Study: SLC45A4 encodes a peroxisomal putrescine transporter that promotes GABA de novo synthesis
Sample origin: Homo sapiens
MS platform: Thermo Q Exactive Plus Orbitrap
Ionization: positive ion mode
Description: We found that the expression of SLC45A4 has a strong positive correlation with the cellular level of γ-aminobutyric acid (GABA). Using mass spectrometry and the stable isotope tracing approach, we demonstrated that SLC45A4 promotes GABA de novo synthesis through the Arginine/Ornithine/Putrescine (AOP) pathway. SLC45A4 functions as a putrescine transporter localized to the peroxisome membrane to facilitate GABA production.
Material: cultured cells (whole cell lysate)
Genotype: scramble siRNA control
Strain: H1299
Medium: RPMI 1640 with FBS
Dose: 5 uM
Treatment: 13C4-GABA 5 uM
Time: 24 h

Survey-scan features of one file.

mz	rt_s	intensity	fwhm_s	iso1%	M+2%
253.923	7	3.9e4	30	-	-
463.937	7	3.7e4	8	-	-
184.002	7	1.8e5	11	-	-
268.930	7	3.7e4	5	-	-
123.941	7	3.3e4	6	-	-
224.979	8	2.2e5	65	-	-
505.947	8	4.6e4	18	-	-
147.959	8	3.6e4	7	-	-
305.948	8	1.1e5	68	-	-
192.944	8	5.6e4	6	-	-
341.941	8	5.5e4	9	-	-
213.930	8	3.9e4	64	-	-
371.919	8	3.8e4	10	-	-
347.958	9	1.3e5	71	-	-
225.029	9	1.0e5	9	-	-
423.944	9	6.0e4	72	-	-
382.968	9	6.0e4	11	-	-
289.916	9	4.8e4	48	-	-
387.951	9	3.6e4	66	-	-
107.967	9	2.9e5	12	-	-
189.969	9	1.1e5	71	-	-
232.936	9	4.2e4	5	-	-
281.929	10	3.4e4	13	-	-
229.962	10	5.5e4	70	-	-
312.362	12	3.6e4	8	-	-
281.029	13	3.3e4	61	-	-
408.937	14	3.8e4	25	-	-
296.918	14	3.5e4	22	-	-
303.977	16	3.3e4	4	-	-
182.009	17	3.5e4	10	-	-
296.927	19	3.4e4	48	-	-
392.906	21	4.1e4	34	-	-
240.027	22	3.3e4	14	-	-
115.117	23	4.4e4	49	-	-
225.195	24	3.3e4	7	-	-
133.101	25	3.5e4	17	-	-
277.083	26	3.4e4	54	-	-
172.133	27	3.5e4	54	-	-
200.946	28	3.3e4	31	-	-
172.097	28	3.4e4	34	-	-
195.031	29	3.4e4	6	-	-
114.128	32	3.9e4	60	-	-
310.200	33	3.3e4	18	-	-
578.958	33	3.6e4	4	-	-
225.109	34	3.2e4	9	-	-
354.941	35	3.5e4	33	-	-
186.024	35	3.4e4	66	-	-
120.056	35	3.3e4	19	-	-
315.177	36	3.4e4	52	-	-
215.977	37	4.0e4	62	-	-
213.109	38	3.5e4	41	-	-
257.099	40	3.4e4	61	-	-
303.977	40	3.3e4	31	-	-
185.080	41	3.2e4	19	-	-
174.082	43	4.4e4	65	-	-
85.076	44	5.2e4	72	-	-
142.122	44	3.5e4	4	-	-
331.002	46	3.8e4	66	-	-
257.135	48	4.0e4	59	-	-
200.946	48	3.7e4	24	-	-
362.927	49	3.4e4	29	-	-
207.993	50	3.6e4	52	-	-
184.024	53	3.2e4	22	-	-
266.174	54	3.5e4	57	-	-
392.906	54	3.5e4	21	-	-
338.107	55	3.6e4	63	-	-
243.083	55	3.4e4	10	-	-
486.995	56	3.8e4	58	-	-
326.934	56	3.4e4	17	-	-
195.031	56	3.3e4	8	-	-
122.096	57	3.6e4	15	-	-
393.298	57	5.0e4	60	-	-
106.997	57	4.6e4	66	-	-
215.157	59	3.4e4	19	-	-
167.106	59	3.3e4	20	-	-
264.977	59	3.8e4	65	-	-
230.247	60	3.6e4	20	-	-
288.944	62	4.6e4	63	-	-
184.889	62	3.3e4	19	-	-
325.143	63	3.5e4	44	-	-
366.138	63	4.5e4	69	-	-
296.918	63	3.6e4	36	-	-
172.169	65	3.2e4	8	-	-
165.091	66	4.2e4	61	-	-
225.109	66	3.3e4	4	-	-
320.895	68	3.8e4	35	-	-
204.945	69	4.0e4	51	-	-
924.267	70	1.2e5	7	82	62
850.248	70	1.4e5	7	84	73
902.392	70	8.6e4	7	68	-
998.285	70	4.9e4	6	91	-
801.550	70	4.9e4	6	-	-
730.243	70	4.6e4	3	-	-
686.555	71	2.8e5	7	42	-
776.230	71	2.0e5	7	70	55
612.161	71	8.6e4	5	-	-
286.948	71	5.2e4	35	-	-
760.195	71	5.0e4	4	-	-
792.626	71	4.7e4	5	-	-
408.937	71	4.2e4	35	-	-
538.143	71	3.9e4	4	-	-
817.255	71	3.5e4	2	-	-
716.592	71	3.3e4	2	-	-
449.336	71	2.8e5	4	29	-
429.239	71	2.0e5	5	-	-
656.224	71	5.0e4	4	-	-
648.461	71	4.0e4	4	-	-
701.407	71	3.6e4	2	-	-
658.523	71	1.1e5	7	41	-
316.001	71	3.6e4	3	-	-
654.330	71	3.4e4	2	-	-
714.586	72	2.8e5	8	50	-
702.212	72	2.6e5	7	68	47
685.434	72	2.4e5	7	45	-
556.172	72	1.1e5	6	40	-
672.540	72	1.0e5	7	-	-
190.050	72	9.7e4	9	-	-
508.187	72	5.2e4	5	-	-
445.119	72	5.1e4	5	-	-
613.161	72	4.3e4	5	-	-
167.034	72	4.0e4	4	-	-
306.263	72	3.5e4	40	-	-
686.178	72	7.7e4	5	59	-
813.556	72	6.5e4	6	-	-
485.112	72	5.0e4	5	-	-
247.968	72	3.5e4	27	-	-
486.995	72	3.4e4	3	-	-
371.100	72	1.2e5	6	-	-
430.243	72	7.2e4	6	-	-
227.211	72	5.9e4	6	-	-
582.206	72	5.8e4	5	-	-
484.253	72	5.7e4	4	-	-
719.541	72	4.4e4	5	-	-
121.028	72	4.1e4	3	-	-
559.130	72	3.8e4	4	-	-
465.207	72	3.6e4	4	-	-
480.156	73	2.2e5	5	41	24
424.281	73	1.6e5	5	-	-
463.130	73	1.3e5	6	45	31
510.487	73	5.1e4	2	-	-
239.665	73	4.2e4	3	-	-
554.904	73	3.9e4	10	-	-
167.964	73	3.7e4	52	-	-
209.153	73	1.7e5	6	-	-
369.124	73	1.5e5	5	-	-
380.330	73	1.0e5	5	-	-
198.185	73	1.0e5	8	-	-
647.457	73	9.1e4	7	-	-
495.268	73	8.8e4	6	-	-
728.602	73	8.5e4	7	55	-
329.153	73	7.2e4	4	-	-
406.138	73	6.6e4	6	-	-
536.503	73	6.5e4	5	-	-
191.143	73	6.2e4	6	-	-
838.557	73	5.2e4	4	-	-
209.177	73	5.0e4	4	-	-
638.570	73	4.8e4	2	-	-
814.559	73	4.2e4	5	-	-
411.093	73	4.2e4	4	-	-
266.173	73	4.2e4	4	-	-
493.326	73	4.1e4	4	-	-
254.211	73	4.1e4	4	-	-
691.510	73	4.0e4	5	-	-
211.169	73	3.7e4	2	-	-
91.055	73	3.5e4	3	-	-
538.519	73	1.4e5	5	38	-
208.169	73	1.4e5	6	-	-
401.340	73	9.0e4	3	-	-
250.177	73	8.1e4	9	-	-
533.349	73	7.3e4	4	-	-
311.179	73	7.1e4	5	-	-
520.354	73	7.0e4	3	-	-
742.617	73	6.2e4	6	-	-
173.132	73	6.1e4	4	-	-
610.539	73	5.4e4	3	-	-
270.001	73	5.3e4	56	-	-
612.555	73	4.8e4	2	-	-
617.510	73	4.6e4	3	-	-
95.086	73	4.1e4	4	-	-
508.990	73	4.0e4	65	-	-
214.180	73	4.0e4	3	-	-
109.101	73	3.8e4	2	-	-
165.112	73	3.4e4	2	-	-
223.063	74	8.4e4	8	-	-
338.341	74	7.2e4	9	-	-
297.082	74	6.7e4	6	-	-
267.171	74	4.7e4	4	-	-
425.285	74	4.1e4	3	-	-
389.111	74	1.3e5	7	34	30
492.323	74	1.2e5	7	-	-
339.289	74	8.4e4	9	-	-
343.168	74	6.8e4	5	-	-
386.151	74	5.2e4	5	-	-
769.539	75	7.8e4	2	-	-
480.244	75	4.5e4	2	-	-
141.998	75	4.1e4	2	-	-
560.500	75	7.1e4	5	-	-
211.012	75	5.9e4	7	-	-
350.325	75	5.5e4	3	-	-
331.002	75	4.3e4	2	-	-
